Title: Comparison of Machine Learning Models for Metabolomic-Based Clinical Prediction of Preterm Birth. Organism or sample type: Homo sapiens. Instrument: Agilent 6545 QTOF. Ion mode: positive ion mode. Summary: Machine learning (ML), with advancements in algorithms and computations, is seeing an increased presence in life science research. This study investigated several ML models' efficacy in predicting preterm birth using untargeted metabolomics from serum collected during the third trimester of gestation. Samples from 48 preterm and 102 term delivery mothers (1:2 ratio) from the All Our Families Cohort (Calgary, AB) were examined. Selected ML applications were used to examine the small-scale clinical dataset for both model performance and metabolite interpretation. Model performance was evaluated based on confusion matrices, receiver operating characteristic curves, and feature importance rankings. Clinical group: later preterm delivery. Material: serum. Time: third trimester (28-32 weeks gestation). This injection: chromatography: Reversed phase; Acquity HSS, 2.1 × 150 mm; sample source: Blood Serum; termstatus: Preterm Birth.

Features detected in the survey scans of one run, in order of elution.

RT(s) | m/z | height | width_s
608 | 269.643 | 6.0e2 | 6
608 | 574.378 | 4.8e2 | 13
608 | 445.311 | 7.6e2 | 7
609 | 603.297 | 2.7e3 | 6
609 | 582.892 | 1.2e3 | 12
609 | 618.245 | 6.1e2 | 6
609 | 585.370 | 3.1e3 | 15
609 | 292.654 | 1.6e3 | 6
610 | 98.984 | 2.3e3 | 4
610 | 140.068 | 2.1e3 | 6
610 | 869.578 | 1.1e3 | 12
610 | 490.634 | 6.0e2 | 17
610 | 312.228 | 1.7e3 | 4
610 | 298.176 | 1.6e3 | 5
610 | 585.871 | 1.9e3 | 14
610 | 435.292 | 5.7e2 | 13
611 | 724.457 | 5.3e2 | 11
611 | 702.443 | 7.6e2 | 11
611 | 444.307 | 6.0e2 | 10
611 | 605.327 | 6.6e2 | 3
611 | 476.292 | 6.5e2 | 12
612 | 341.208 | 5.8e2 | 5
612 | 870.581 | 5.2e2 | 12
612 | 635.432 | 3.3e3 | 9
612 | 447.286 | 7.4e2 | 12
612 | 475.959 | 6.5e2 | 10
612 | 318.239 | 4.7e2 | 5
613 | 425.283 | 5.2e2 | 3
613 | 443.806 | 1.2e3 | 12
614 | 636.435 | 1.0e3 | 11
614 | 321.240 | 5.6e2 | 8
614 | 349.161 | 5.5e2 | 4
614 | 544.335 | 1.9e3 | 5
614 | 280.654 | 1.3e3 | 5
614 | 561.380 | 8.6e2 | 12
614 | 366.298 | 5.7e2 | 4
615 | 410.254 | 4.9e2 | 3
615 | 563.858 | 2.3e3 | 12
615 | 319.223 | 1.7e3 | 5
615 | 552.364 | 6.2e2 | 13
616 | 560.879 | 1.3e3 | 13
617 | 388.242 | 4.8e2 | 4
617 | 680.430 | 1.1e3 | 15
617 | 91.007 | 9.0e2 | 114
617 | 422.294 | 5.3e2 | 13
618 | 243.135 | 7.7e2 | 6
618 | 530.353 | 6.9e2 | 11
618 | 413.279 | 6.1e2 | 9
618 | 69.994 | 2.8e3 | 137
619 | 204.138 | 1.6e3 | 4
619 | 825.552 | 1.5e3 | 10
619 | 293.207 | 8.2e2 | 7
619 | 511.286 | 7.5e2 | 4
619 | 709.467 | 6.0e2 | 4
619 | 214.216 | 5.4e2 | 3
619 | 203.598 | 5.3e2 | 3
619 | 446.607 | 5.8e2 | 12
619 | 665.441 | 1.1e3 | 4
619 | 372.272 | 9.3e2 | 3
619 | 68.993 | 5.4e2 | 16
619 | 539.331 | 5.3e2 | 11
620 | 461.618 | 5.2e2 | 13
620 | 541.845 | 2.5e3 | 13
620 | 538.866 | 1.6e3 | 12
620 | 421.793 | 8.7e2 | 12
620 | 259.631 | 6.5e2 | 4
621 | 480.306 | 2.8e3 | 4
621 | 658.918 | 1.2e3 | 12
621 | 502.288 | 7.9e2 | 4
621 | 140.951 | 7.0e2 | 53
621 | 655.939 | 6.1e2 | 11
622 | 658.417 | 1.8e3 | 12
622 | 621.416 | 1.8e3 | 4
622 | 235.169 | 3.5e3 | 4
622 | 591.406 | 2.3e3 | 9
622 | 178.088 | 8.8e2 | 4
622 | 461.283 | 7.2e2 | 14
622 | 425.276 | 6.5e2 | 11
622 | 438.296 | 2.4e3 | 4
622 | 460.278 | 8.3e2 | 4
622 | 333.166 | 7.6e2 | 3
622 | 238.626 | 4.9e2 | 3
623 | 577.391 | 2.5e3 | 4
623 | 572.435 | 6.2e2 | 3
623 | 194.593 | 2.9e3 | 4
623 | 399.173 | 1.1e3 | 4
623 | 416.164 | 6.2e2 | 4
623 | 224.093 | 4.9e2 | 3
624 | 354.262 | 7.5e2 | 5
624 | 249.184 | 9.7e2 | 4
624 | 633.926 | 7.3e2 | 14
624 | 528.408 | 9.8e2 | 4
624 | 294.139 | 7.1e2 | 4
624 | 556.342 | 5.0e2 | 3
625 | 402.257 | 2.1e3 | 13
625 | 513.340 | 1.8e3 | 4
625 | 516.853 | 1.6e3 | 12
625 | 575.315 | 1.1e3 | 4
625 | 367.244 | 6.0e2 | 4
625 | 285.152 | 3.3e3 | 3
625 | 569.298 | 1.4e3 | 4
625 | 263.197 | 8.7e2 | 20
625 | 587.270 | 6.4e2 | 4
625 | 576.408 | 3.3e3 | 3
625 | 519.832 | 2.6e3 | 13
625 | 484.382 | 1.3e3 | 4
625 | 285.203 | 1.2e3 | 4
625 | 365.134 | 9.5e2 | 4
625 | 513.244 | 5.6e2 | 3
626 | 781.526 | 2.0e3 | 11
626 | 517.354 | 8.7e2 | 12
626 | 508.337 | 7.9e2 | 14
626 | 634.427 | 5.5e2 | 13
626 | 290.639 | 6.9e2 | 5
626 | 636.404 | 2.0e3 | 15
626 | 292.283 | 6.6e2 | 3
627 | 289.640 | 1.5e3 | 6
627 | 140.067 | 1.4e3 | 6
627 | 606.306 | 6.6e2 | 5
627 | 623.296 | 5.0e2 | 6
627 | 341.207 | 4.8e2 | 7
627 | 612.323 | 4.7e2 | 6
627 | 104.106 | 1.4e3 | 5
627 | 440.356 | 1.1e3 | 3
627 | 247.226 | 8.8e2 | 4
627 | 331.223 | 1.9e3 | 7
627 | 451.228 | 1.2e3 | 3
627 | 308.278 | 6.9e2 | 5
627 | 396.330 | 6.0e2 | 5
628 | 636.905 | 1.5e3 | 13
628 | 336.309 | 1.1e3 | 4
628 | 533.148 | 9.1e2 | 3
628 | 290.142 | 5.4e2 | 7
628 | 629.311 | 5.3e2 | 6
628 | 291.252 | 5.0e2 | 5
628 | 317.207 | 5.8e2 | 5
628 | 260.656 | 5.1e2 | 8
628 | 509.981 | 7.2e2 | 10
629 | 352.304 | 6.7e2 | 4
629 | 380.335 | 4.7e2 | 4
629 | 482.359 | 2.2e3 | 6
629 | 480.343 | 1.8e3 | 6
629 | 545.379 | 1.5e3 | 4
629 | 327.249 | 1.3e3 | 5
629 | 502.325 | 6.1e2 | 7
629 | 327.191 | 4.9e2 | 7
630 | 353.228 | 9.9e2 | 4
630 | 249.626 | 6.7e2 | 3
630 | 503.257 | 1.4e3 | 3
630 | 497.242 | 1.1e3 | 3
630 | 57.069 | 1.1e3 | 3
630 | 441.283 | 7.8e2 | 4
630 | 258.111 | 7.7e2 | 3
630 | 418.740 | 6.5e2 | 3
630 | 332.226 | 5.0e2 | 6
630 | 515.214 | 4.9e2 | 3
631 | 161.096 | 3.5e3 | 4
631 | 203.106 | 1.8e3 | 3
631 | 199.093 | 1.7e3 | 4
631 | 277.179 | 1.6e3 | 4
631 | 259.063 | 8.6e2 | 3
631 | 300.089 | 7.9e2 | 3
631 | 178.580 | 7.0e2 | 4
631 | 318.062 | 6.8e2 | 4
631 | 361.130 | 5.3e2 | 4
631 | 315.135 | 3.5e3 | 4
631 | 249.124 | 2.1e3 | 4
631 | 367.147 | 8.6e2 | 4
632 | 614.391 | 2.6e3 | 14
632 | 379.207 | 5.0e2 | 4
632 | 494.840 | 1.7e3 | 13
632 | 547.379 | 1.3e3 | 8
632 | 611.913 | 9.3e2 | 12
633 | 614.892 | 1.8e3 | 12
634 | 737.500 | 2.8e3 | 10
634 | 495.306 | 7.4e2 | 12
634 | 254.247 | 5.2e2 | 4
634 | 283.187 | 4.8e2 | 5
635 | 738.503 | 8.5e2 | 10
635 | 486.326 | 7.0e2 | 12
635 | 581.381 | 5.2e2 | 11
636 | 537.337 | 5.6e2 | 4
636 | 380.245 | 8.2e2 | 9
636 | 351.249 | 7.7e2 | 7
636 | 397.196 | 5.3e2 | 4
637 | 472.826 | 1.5e3 | 12
637 | 379.243 | 1.1e3 | 6
637 | 592.879 | 1.9e3 | 14
638 | 480.631 | 1.0e3 | 9
638 | 590.401 | 9.2e2 | 13
638 | 493.311 | 6.4e2 | 5
638 | 317.208 | 2.1e3 | 3
638 | 405.259 | 5.8e2 | 4
638 | 927.620 | 5.4e2 | 11
638 | 592.378 | 3.3e3 | 13
638 | 91.504 | 2.8e3 | 163
638 | 399.197 | 1.2e3 | 4
638 | 361.233 | 6.7e2 | 4
638 | 709.450 | 6.5e2 | 15
638 | 449.285 | 5.1e2 | 4
